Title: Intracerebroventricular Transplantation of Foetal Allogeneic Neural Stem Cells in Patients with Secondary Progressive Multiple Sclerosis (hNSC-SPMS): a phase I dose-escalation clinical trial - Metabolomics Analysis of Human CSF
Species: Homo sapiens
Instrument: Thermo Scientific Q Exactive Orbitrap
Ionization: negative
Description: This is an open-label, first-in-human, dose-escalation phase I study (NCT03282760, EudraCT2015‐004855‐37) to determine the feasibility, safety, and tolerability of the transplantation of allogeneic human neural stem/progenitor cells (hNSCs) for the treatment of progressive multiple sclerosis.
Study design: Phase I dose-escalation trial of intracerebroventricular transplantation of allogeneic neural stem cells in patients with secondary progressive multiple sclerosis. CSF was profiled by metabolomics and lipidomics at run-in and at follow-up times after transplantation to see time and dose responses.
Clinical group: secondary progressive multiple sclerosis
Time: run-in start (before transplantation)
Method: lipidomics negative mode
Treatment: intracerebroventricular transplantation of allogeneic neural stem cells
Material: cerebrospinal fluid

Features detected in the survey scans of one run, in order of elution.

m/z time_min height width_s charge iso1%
242.1044 0.58 9.5e3 4 - -
156.0769 0.58 7.8e3 2 - -
224.0320 0.60 6.1e4 4 - -
218.1045 0.60 9.6e3 4 - -
168.1134 0.61 2.0e4 46 - -
270.0789 0.61 8.0e3 3 - -
276.1718 0.61 1.2e4 30 - -
185.1288 0.61 1.2e4 30 - -
219.0884 0.61 1.1e4 27 - -
251.1152 0.61 9.5e3 8 - -
151.0867 0.62 5.2e4 44 - -
165.0660 0.62 4.4e4 64 - -
214.1085 0.62 9.1e3 20 - -
177.0855 0.62 8.3e3 5 - -
232.1553 0.62 8.3e3 2 - -
316.9789 0.63 1.8e4 36 - -
274.1314 0.63 8.1e3 6 - -
203.9042 0.64 9.9e3 10 - -
246.1357 0.64 9.5e3 6 - -
211.1335 0.64 8.9e3 4 - -
150.0744 0.64 7.6e3 4 - -
222.1244 0.64 6.4e4 137 - -
174.0665 0.64 3.3e4 54 - -
161.0711 0.64 3.2e4 64 - -
191.1283 0.64 1.1e4 30 - -
595.1213 0.65 9.8e3 7 - -
271.1666 0.65 9.1e3 3 - -
276.1356 0.66 1.3e4 30 - -
160.0871 0.66 1.3e4 49 - -
192.9581 0.66 9.0e3 3 - -
163.0504 0.66 8.3e3 3 - -
276.1467 0.66 9.8e3 6 - -
299.1514 0.66 9.0e3 3 - -
229.0616 0.67 9.4e3 4 - -
303.1468 0.68 7.8e3 4 - -
173.1175 0.68 9.5e3 7 - -
226.1560 0.68 9.3e3 10 - -
215.1399 0.68 9.2e3 2 - -
272.1513 0.68 8.7e3 2 - -
286.9342 0.68 8.1e3 5 - -
169.0610 0.69 1.4e4 55 - -
268.1669 0.69 1.1e4 26 - -
194.1180 0.69 1.0e4 7 - -
226.0287 0.69 9.2e3 6 - -
288.1469 0.70 1.1e4 30 - -
204.9399 0.70 1.1e4 33 - -
182.1009 0.70 1.0e4 23 - -
189.1239 0.70 1.0e4 27 - -
191.1184 0.70 1.0e4 30 - -
320.1982 0.70 8.9e3 9 - -
257.2395 0.70 7.6e3 3 - -
163.0504 0.70 9.3e3 4 - -
253.1196 0.70 9.2e3 14 - -
277.1561 0.70 7.9e3 5 - -
447.0824 0.71 9.5e3 4 - -
238.8918 0.71 8.8e3 5 - -
281.1874 0.72 1.0e4 12 - -
200.1733 0.72 8.9e3 10 - -
257.1046 0.72 8.6e3 5 - -
203.9469 0.72 8.3e3 6 - -
156.0769 0.72 7.5e3 3 - -
159.8929 0.72 5.4e4 51 - -
164.8946 0.72 3.4e4 40 - -
173.0824 0.72 1.6e4 44 - -
302.1623 0.72 9.8e3 16 - -
203.0821 0.72 9.2e3 13 - -
164.0901 0.72 9.1e3 16 - -
183.0668 0.72 8.2e3 2 - -
265.1310 0.73 1.1e4 25 - -
151.0696 0.73 1.0e4 24 - -
170.0716 0.73 1.0e4 19 - -
150.0743 0.73 8.6e3 8 - -
466.1116 0.73 8.2e3 6 - -
255.1250 0.73 8.0e3 4 - -
158.0352 0.73 8.0e3 6 - -
157.0511 0.74 2.1e4 47 - -
218.1044 0.74 9.6e3 14 - -
186.0776 0.74 9.0e3 13 - -
133.0759 0.74 7.8e3 4 - -
247.1452 0.74 7.4e3 3 - -
134.0348 0.75 1.6e4 56 - -
244.1093 0.75 1.1e4 33 - -
201.1240 0.75 8.8e3 6 - -
288.1820 0.75 8.7e3 4 - -
194.0818 0.75 8.2e3 3 - -
286.1313 0.75 7.5e3 3 - -
158.8922 0.75 3.1e4 44 - -
145.0510 0.75 1.7e4 45 - -
329.9406 0.75 1.0e4 4 - -
203.1185 0.75 1.0e4 8 - -
282.1826 0.75 1.0e4 12 - -
277.1310 0.75 9.3e3 4 - -
133.0508 0.75 9.2e3 6 - -
242.1044 0.75 9.0e3 12 - -
212.0931 0.75 7.9e3 4 - -
162.8926 0.76 7.8e4 40 - -
176.0921 0.76 1.4e4 41 - -
142.0400 0.76 1.0e4 30 - -
149.0598 0.76 8.0e3 3 - -
303.1466 0.76 7.6e3 6 - -
146.0349 0.76 7.5e3 2 - -
156.8939 0.77 4.8e4 48 - -
151.0503 0.77 3.9e4 64 - -
161.0823 0.77 1.2e4 28 - -
571.1115 0.77 1.1e4 9 - -
165.0854 0.77 1.0e4 29 - -
447.0823 0.77 8.2e3 5 - -
242.1509 0.77 8.1e3 4 - -
400.9985 0.77 1.2e4 5 - -
222.0883 0.77 9.5e3 8 - -
304.1670 0.77 9.3e3 4 - -
221.0929 0.77 9.3e3 11 - -
139.0866 0.78 3.6e4 41 - -
179.1012 0.78 1.8e4 46 - -
198.1243 0.78 1.8e4 37 - -
130.0862 0.78 9.2e3 5 - -
227.0410 0.78 9.2e3 5 - -
237.1438 0.78 8.7e3 9 - -
261.1452 0.78 8.1e3 5 - -
148.0506 0.79 3.3e4 48 - -
303.1829 0.80 1.1e4 7 - -
314.1627 0.80 9.5e3 5 - -
176.0822 0.80 7.3e4 65 - -
291.1829 0.80 9.4e3 7 - -
173.1175 0.80 8.9e3 4 - -
221.0666 0.80 8.4e3 6 - -
211.1336 0.80 7.8e3 5 - -
260.1162 0.80 7.7e3 4 - -
160.8918 0.81 5.9e4 44 - -
263.1404 0.81 1.1e4 27 - -
192.9581 0.81 9.8e3 19 - -
277.1308 0.81 9.0e3 6 - -
216.0888 0.81 8.6e3 7 - -
208.0975 0.81 8.4e3 6 - -
232.1553 0.81 8.0e3 12 - -
171.0668 0.82 2.9e4 43 - -
201.9038 0.82 1.7e4 43 - -
194.0817 0.82 8.3e3 16 - -
231.1249 0.82 3.0e4 43 - -
287.1517 0.82 2.2e4 43 - -
258.1249 0.82 1.1e4 17 - -
200.9033 0.82 1.1e4 20 - -
319.1777 0.82 9.9e3 21 - -
128.0341 0.82 8.4e3 14 - -
226.1085 0.82 7.9e3 6 - -
204.1236 0.82 7.9e3 6 - -
146.0237 0.82 7.0e3 3 - -
137.0710 0.83 1.1e5 44 - -
150.0663 0.83 1.1e5 56 - -
164.0821 0.83 1.0e5 46 - -
153.1023 0.83 9.0e4 53 - -
130.0399 0.83 3.7e4 78 - -
132.0556 0.83 3.5e4 43 - -
135.0552 0.83 2.7e4 61 - -
133.0396 0.83 2.3e4 56 - -
218.0932 0.83 2.2e4 40 - -
273.1360 0.83 2.0e4 39 - -
140.0819 0.83 1.7e4 57 - -
171.0767 0.83 1.3e4 36 - -
272.1409 0.83 1.1e4 25 - -
230.1300 0.83 8.8e3 18 - -
210.0880 0.83 8.0e3 4 - -
149.0710 0.84 8.6e4 47 - -
163.0868 0.84 8.2e4 46 - -
127.0865 0.84 4.6e4 42 - -
125.0708 0.84 3.5e4 42 - -
144.0557 0.84 2.4e4 46 - -
217.0980 0.84 1.3e4 25 - -
255.1251 0.84 1.1e4 9 - -
251.1151 0.84 1.0e4 10 - -
133.0760 0.84 1.0e4 11 - -
271.1666 0.84 9.6e3 18 - -
158.0353 0.84 9.0e3 15 - -
324.1932 0.84 8.9e3 12 - -
285.1358 0.84 8.2e3 6 - -
226.0289 0.85 1.0e4 3 - -
274.1314 0.85 8.3e3 5 - -
168.9986 0.85 7.9e3 3 - -
203.9469 0.85 7.2e3 3 - -
146.0714 0.86 2.9e4 46 - -
301.0604 0.86 9.9e3 5 - -
400.9987 0.86 9.2e3 4 - -
225.1355 0.86 8.8e3 7 - -
277.1561 0.86 8.3e3 4 - -
299.1514 0.86 7.8e3 3 - -
200.0931 0.86 7.5e3 3 - -
188.0823 0.87 4.9e4 42 - -
158.0714 0.87 1.5e4 44 - -
165.0773 0.87 1.1e4 21 - -
522.0833 0.87 9.0e3 9 - -
247.1452 0.87 7.4e3 5 - -
177.0770 0.87 3.7e4 31 - -
187.0619 0.87 1.1e4 20 - -
262.1200 0.87 1.0e4 28 - -
238.8701 0.87 9.5e3 16 - -
246.1356 0.87 8.3e3 11 - -
187.0870 0.88 2.0e4 58 - -
131.0353 0.88 1.5e4 38 - -
224.1037 0.88 1.4e4 35 - -
320.1981 0.88 1.2e4 14 - -
230.0934 0.88 9.9e3 14 - -
281.1873 0.88 9.3e3 3 - -
183.0668 0.88 8.5e3 8 - -
175.1332 0.88 8.4e3 4 - -
252.1718 0.88 7.9e3 7 - -
272.1513 0.88 7.5e3 6 - -
161.8932 0.89 3.5e4 44 - -
223.1280 0.89 7.6e3 7 - -
327.1929 0.90 8.9e3 11 - -
302.1625 0.90 8.6e3 9 - -
290.1624 0.90 7.7e3 6 - -
233.1405 0.90 1.3e4 33 - -
173.0924 0.91 1.0e4 30 - -
303.1468 0.91 9.8e3 5 - -
293.1763 0.92 1.0e4 5 - -
209.0668 0.92 6.9e3 4 - -
146.0237 0.92 7.2e3 5 - -
200.1733 0.93 8.1e3 3 - -
318.9953 0.94 1.0e4 2 - -
226.1084 0.94 7.6e3 9 - -
204.9034 0.94 2.5e4 40 - -
134.0712 0.94 1.1e4 27 - -
203.9042 0.94 1.0e4 17 - -
201.1240 0.95 8.3e3 3 - -
256.8658 0.95 6.8e3 3 - -
238.9897 0.96 1.0e4 17 - -
229.1191 0.96 9.5e3 15 - -
210.1326 0.96 6.5e3 2 - -
202.1080 0.96 1.3e4 36 - -
298.1774 0.96 1.0e4 9 - -
244.1554 0.96 9.8e3 2 - -
400.9988 0.97 1.0e4 3 - -
249.1439 0.97 8.2e3 5 - -
247.1453 0.97 8.1e3 6 - -
522.0835 0.97 7.6e3 6 - -
307.1780 0.98 8.2e3 6 - -
168.0019 0.98 7.1e3 6 - -
221.0666 0.99 1.0e4 7 - -
375.0248 0.99 9.9e3 8 - -
200.1733 0.99 9.0e3 2 - -
333.1936 0.99 8.6e3 5 - -
213.0779 0.99 8.0e3 5 - -
255.0547 1.00 1.5e4 9 - -
304.1671 1.00 9.9e3 12 - -
203.1185 1.00 9.0e3 3 - -
209.1041 1.00 8.3e3 4 - -
246.1356 1.00 7.8e3 3 - -
223.1337 1.01 1.4e4 5 - -
195.1385 1.01 1.0e4 2 - -
188.0924 1.01 1.0e4 6 - -
282.1826 1.01 9.5e3 11 - -
281.1874 1.01 9.1e3 9 - -
172.0872 1.01 8.1e3 15 - -
218.1044 1.01 8.0e3 3 - -
297.1822 1.01 7.8e3 3 - -
425.0403 1.01 8.1e3 3 - -
208.0975 1.01 7.1e3 4 - -
143.0452 1.02 6.8e4 44 - -
319.0337 1.02 5.9e4 7 1 16
226.9867 1.02 3.9e4 6 - -
195.0771 1.02 1.4e4 36 - -
399.0403 1.02 1.3e4 5 - -
200.1287 1.02 1.2e4 33 - -
284.1700 1.02 8.3e3 4 - -
170.0715 1.02 7.4e3 3 - -
377.0584 1.03 2.2e4 6 - -
215.1399 1.03 1.1e4 17 - -
272.1409 1.03 9.7e3 4 - -
290.1515 1.03 9.3e3 6 - -
245.1296 1.03 7.9e3 7 - -
209.0667 1.04 8.7e3 4 - -
187.0976 1.04 8.5e3 6 - -
207.0772 1.04 7.6e3 3 - -
190.0616 1.04 6.5e3 4 - -
245.1507 1.04 1.5e4 35 - -
190.9854 1.04 1.0e4 10 - -
288.1819 1.05 9.4e3 11 - -
524.1358 1.05 8.6e3 15 - -
328.9845 1.06 1.0e4 2 - -
253.1196 1.06 9.9e3 6 - -
202.1443 1.06 7.9e3 3 - -
212.1403 1.07 1.3e4 36 - -
128.0341 1.07 9.3e3 5 - -
218.9989 1.07 8.3e3 6 - -
255.1251 1.07 7.5e3 2 - -
224.1287 1.07 1.5e4 37 - -
177.9675 1.07 8.8e3 7 - -
199.0978 1.07 6.9e3 3 - -
146.9649 1.08 3.7e4 16 - -
275.1145 1.08 2.8e4 30 - -
248.0798 1.08 2.0e4 2 - -
360.0170 1.08 9.9e3 5 - -
244.1554 1.08 9.1e3 5 - -
253.1558 1.09 2.3e4 39 - -
202.9029 1.09 1.8e4 38 - -
129.0545 1.09 9.7e3 3 - -
447.0643 1.09 2.7e4 12 - -
154.1057 1.09 1.0e4 27 - -
183.1132 1.10 9.5e4 123 - -
157.1224 1.10 7.1e4 68 - -
260.1407 1.10 3.0e4 49 - -
200.0823 1.10 1.9e4 53 - -
179.1182 1.10 1.5e4 38 - -
200.1732 1.10 1.3e4 4 - -
319.1775 1.10 1.2e4 7 - -
173.1034 1.10 1.1e4 7 - -
261.0416 1.11 9.4e4 7 - -
158.9745 1.11 7.8e4 18 - -
239.1637 1.11 2.0e4 9 - -
299.0512 1.11 1.9e4 12 - -
265.1560 1.11 1.9e4 31 - -
296.1617 1.11 1.5e4 43 - -
240.8706 1.11 1.4e4 26 - -
321.0623 1.12 1.1e5 5 1 20
223.3801 1.12 8.9e4 3 - -
223.6771 1.12 7.0e4 4 - -
224.6716 1.12 5.1e4 4 - -
225.3767 1.12 4.6e4 3 - -
322.0510 1.12 4.5e4 6 - -
262.1560 1.12 4.5e4 89 - -
243.0602 1.12 4.0e4 5 - -
323.0476 1.12 3.9e4 3 - -
264.9518 1.12 2.4e4 4 - -
301.1670 1.12 2.2e4 7 - -
257.1510 1.12 2.2e4 5 - -
400.9446 1.12 2.1e4 5 - -
239.6702 1.12 1.8e4 3 - -
154.0500 1.12 1.8e4 44 - -
130.0861 1.12 1.6e4 10 - -
223.1207 1.12 8.3e4 3 - -
195.1134 1.12 7.2e4 117 - -
212.1034 1.12 3.5e4 11 - -
199.1084 1.12 2.3e4 51 - -
201.3222 1.12 1.8e4 5 - -
143.0815 1.12 1.6e4 31 - -
159.9746 1.12 1.4e4 3 - -
178.0613 1.12 1.2e4 13 - -
162.8925 1.13 6.5e4 18 - -
154.0864 1.13 5.7e4 47 - -
197.0927 1.13 3.7e4 78 - -
250.1197 1.13 3.7e4 48 - -
194.9051 1.13 2.8e4 34 - -
447.0825 1.13 1.8e4 6 - -
151.0866 1.14 5.7e4 10 - -
234.1247 1.14 5.3e4 71 - -
139.0865 1.14 4.6e4 23 - -
216.1139 1.14 3.0e4 51 - -
189.1025 1.14 2.7e4 10 - -
209.0929 1.14 2.7e4 61 - -
238.1558 1.14 2.3e4 49 - -
180.1134 1.14 2.3e4 58 - -
355.0007 1.14 1.9e4 6 - -
212.1403 1.14 1.8e4 4 - -
522.0836 1.14 1.6e4 4 - -
151.0696 1.14 1.4e4 3 - -
136.0756 1.14 1.1e4 5 - -
179.0703 1.14 1.0e4 2 - -
161.0821 1.14 8.0e3 7 - -
137.0708 1.14 1.1e5 5 1 12
238.6774 1.14 7.1e4 4 - -
222.9356 1.14 6.3e4 6 - -
269.2487 1.14 3.6e4 61 - -
173.0712 1.14 3.0e4 57 - -
224.6758 1.14 2.8e4 4 - -
241.1558 1.14 2.7e4 17 - -
159.0554 1.14 2.6e4 8 - -
131.0603 1.14 2.5e4 46 - -
273.1361 1.14 2.4e4 4 - -
308.1619 1.14 2.3e4 9 - -
165.0853 1.14 1.6e4 4 - -
188.0095 1.14 1.4e4 3 - -
194.1180 1.14 1.4e4 26 - -
147.0664 1.14 1.2e4 4 - -
129.0909 1.14 1.1e4 2 - -
174.9916 1.15 4.2e4 49 - -
146.0813 1.15 1.3e4 41 - -
360.0163 1.15 1.3e4 5 - -
200.9031 1.15 1.2e4 5 - -
198.9049 1.15 1.1e4 3 - -
187.1079 1.16 1.7e4 14 - -
241.1191 1.16 1.6e4 9 - -
247.1198 1.16 1.6e4 10 - -
403.0530 1.16 1.4e4 4 - -
372.0658 1.16 1.4e4 7 - -
445.2966 1.16 1.2e4 2 - -
164.0820 1.16 1.0e5 22 - -
167.0817 1.16 7.1e4 56 1 10
228.1237 1.16 2.8e4 19 - -
278.1508 1.16 2.2e4 5 - -
194.1296 1.16 1.2e4 3 - -
203.9044 1.16 1.2e4 4 - -
201.1030 1.16 1.2e4 4 - -
163.0503 1.16 1.2e4 2 - -
126.9037 1.16 9.1e3 6 - -
170.0716 1.16 8.5e3 3 - -
211.1448 1.17 3.9e4 75 - -
235.1446 1.17 3.0e4 22 - -
238.1198 1.17 2.5e4 16 - -
253.1553 1.17 2.3e4 17 - -
166.0613 1.17 2.3e4 45 - -
